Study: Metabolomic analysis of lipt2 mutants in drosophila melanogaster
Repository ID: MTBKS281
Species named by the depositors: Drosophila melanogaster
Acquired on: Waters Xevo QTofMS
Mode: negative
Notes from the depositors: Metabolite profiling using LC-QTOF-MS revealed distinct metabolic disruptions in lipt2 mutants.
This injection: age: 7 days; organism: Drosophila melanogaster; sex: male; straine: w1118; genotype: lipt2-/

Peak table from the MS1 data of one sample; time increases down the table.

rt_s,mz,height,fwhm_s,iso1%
13,217.002,7.6e1,22,-
25,118.921,5.0e1,15,-
34,132.946,3.6e1,8,-
35,127.000,1.9e2,10,6
35,116.973,5.0e1,6,-
35,142.974,1.4e2,9,-
36,156.989,9.7e2,8,6
36,336.970,1.5e2,6,-
36,516.950,6.2e1,6,-
36,403.002,4.6e1,6,-
36,598.945,4.4e1,3,-
36,338.948,4.3e1,4,-
36,518.926,4.1e1,5,-
36,698.914,3.5e1,5,-
37,141.015,1.4e3,8,5
37,59.015,2.1e2,11,-
37,238.993,1.4e2,6,-
37,320.995,1.2e2,7,-
37,223.019,9.3e1,6,-
37,352.944,8.4e1,7,11
37,254.968,6.3e1,7,-
37,532.922,6.2e1,6,-
37,614.927,6.0e1,4,-
37,305.021,5.1e1,6,-
37,436.921,4.9e1,6,-
37,598.955,4.0e1,6,-
37,616.905,3.6e1,6,-
37,712.900,3.5e1,5,-
38,434.948,1.0e2,5,-
38,418.973,1.0e2,6,-
38,450.925,5.0e1,4,-
38,500.981,4.1e1,6,-
38,145.098,3.3e1,8,-
38,353.085,3.3e1,4,-
38,451.063,3.2e1,4,-
39,252.041,7.7e1,6,-
39,271.079,7.4e1,4,-
40,173.103,2.7e2,7,-
40,236.061,1.8e2,8,11
40,181.106,4.2e1,6,-
40,299.002,4.2e1,7,-
40,283.026,3.4e1,4,-
40,201.025,2.4e2,7,-
40,203.021,4.3e1,8,-
40,334.037,3.6e1,5,-
41,187.009,3.6e1,8,-
42,154.061,1.2e3,6,9
42,331.111,7.2e1,5,-
42,152.082,1.6e2,3,12
45,88.040,2.5e2,5,-
45,74.026,3.6e1,4,-
45,104.034,1.6e2,5,-
45,127.051,4.3e1,4,-
46,124.006,2.0e3,5,4
46,214.048,4.6e2,5,-
46,145.061,4.3e2,5,-
46,284.096,7.8e1,3,-
47,268.102,1.7e2,4,-
47,118.051,7.0e1,5,-
47,394.112,5.7e1,4,-
47,381.102,5.0e1,4,-
47,316.115,3.8e1,4,-
47,179.054,1.7e3,4,7
47,215.032,6.0e2,4,11
47,89.024,4.0e2,4,-
47,101.024,3.8e2,4,8
47,71.014,3.6e2,4,4
47,304.072,2.7e2,4,-
47,113.024,2.2e2,4,-
47,119.034,2.0e2,4,-
47,143.034,1.6e2,5,-
47,131.038,1.1e2,5,-
47,225.063,6.3e1,6,-
47,149.044,5.6e1,5,-
47,181.064,5.5e1,4,-
47,87.010,3.5e1,4,-
48,164.037,4.5e2,4,-
48,344.102,3.5e2,3,-
48,239.075,1.7e2,4,-
48,151.061,4.5e1,4,-
49,501.114,8.1e1,2,-
49,376.100,1.8e3,4,-
49,157.035,2.1e2,4,-
49,753.208,1.2e2,2,-
49,487.176,6.8e1,4,-
50,718.215,9.0e2,3,-
50,341.107,7.2e2,4,16
50,161.044,4.0e2,6,-
50,683.221,2.9e2,4,-
50,401.132,1.9e2,3,15
50,506.157,1.5e2,4,-
50,379.085,1.4e2,6,22
50,720.217,1.0e2,3,-
50,281.087,6.2e1,3,-
50,808.241,3.4e1,2,-
51,114.055,8.7e2,4,7
51,456.172,2.2e2,3,-
51,294.120,1.1e2,3,-
52,297.122,7.4e1,3,-
52,880.262,7.1e1,5,-
52,503.160,3.5e2,4,22
52,242.079,3.0e2,4,-
52,563.179,2.6e2,4,-
52,665.212,2.6e2,4,30
52,644.182,1.9e2,4,-
52,539.140,1.9e2,4,34
52,725.231,9.7e1,4,-
52,549.164,7.4e1,4,-
52,780.272,4.7e1,4,-
52,584.189,4.2e1,4,-
53,140.011,3.1e2,6,-
53,168.043,2.6e2,5,-
53,323.082,5.8e1,4,-
53,228.063,5.7e1,6,-
53,226.997,4.7e1,4,-
53,722.197,3.9e1,3,-
54,78.959,6.4e1,5,-
54,703.190,3.8e1,4,-
54,218.031,5.3e1,8,-
54,215.113,4.7e1,6,-
55,201.025,5.4e1,16,-
55,116.071,5.2e1,6,-
55,218.035,4.2e1,8,-
59,142.974,4.9e1,8,-
61,152.082,1.4e2,6,-
68,142.972,6.3e1,8,-
69,156.990,2.6e2,60,9
70,127.001,4.3e1,50,-
71,141.016,1.5e2,60,-
73,118.921,4.2e1,22,-
80,158.989,3.2e1,34,-
89,168.043,2.9e2,5,-
89,242.080,2.1e2,5,-
89,228.063,6.8e1,4,-
92,78.959,3.9e1,6,-
92,140.012,2.1e2,5,-
92,180.067,5.1e1,13,-
94,180.064,5.0e1,7,-
94,118.920,3.2e1,6,-
98,217.002,9.2e1,8,-
98,126.998,4.1e1,6,-
98,142.975,6.2e1,31,-
105,126.999,3.6e1,8,-
108,217.004,6.6e1,13,-
108,130.087,6.5e1,8,-
108,118.920,4.6e1,6,-
113,146.045,1.4e3,13,7
113,128.035,1.8e2,13,-
113,369.010,4.2e1,7,-
114,331.054,1.1e2,9,14
114,333.058,7.1e1,6,11
114,102.056,6.5e1,13,-
114,315.083,3.1e1,8,-
114,244.018,3.0e1,5,-
118,217.004,4.1e1,5,-
129,127.001,4.1e1,8,-
131,217.003,6.2e1,8,-
135,126.999,3.7e1,8,-
140,217.002,6.0e1,15,-
140,118.920,5.6e1,18,-
141,127.001,3.8e1,21,-
152,217.005,6.0e1,10,-
154,142.975,5.9e1,21,-
159,196.053,1.0e2,8,-
159,216.927,4.4e1,6,-
159,232.901,1.3e2,7,-
159,488.875,7.5e1,3,-
159,624.810,4.9e1,4,-
159,398.091,3.7e1,5,-
159,158.924,3.3e1,6,-
160,96.969,2.2e3,6,-
160,194.944,1.3e3,4,-
160,176.934,9.9e2,4,-
160,292.921,4.0e2,4,-
160,78.959,2.6e2,6,-
160,390.898,1.4e2,4,-
160,330.878,1.4e2,6,-
160,428.852,9.4e1,5,-
160,526.832,7.1e1,4,-
160,89.024,5.4e1,7,8
160,314.906,3.7e1,3,-
160,684.803,3.5e1,7,-
161,132.946,1.9e2,7,-
161,98.971,3.5e1,3,-
161,214.890,3.3e1,4,-
162,134.894,5.7e1,13,-
162,129.019,4.2e1,8,-
162,195.048,1.2e3,8,-
162,193.033,1.4e2,10,-
162,226.994,1.2e2,8,-
162,134.943,7.1e1,8,-
162,228.995,5.0e1,7,-
164,170.902,5.1e1,6,-
164,217.045,4.2e1,4,-
164,173.007,3.1e1,7,-
165,200.098,3.3e1,5,-
166,72.944,6.3e1,13,-
167,70.947,7.6e1,13,-
171,183.015,8.2e2,4,9
171,139.025,5.3e1,5,-
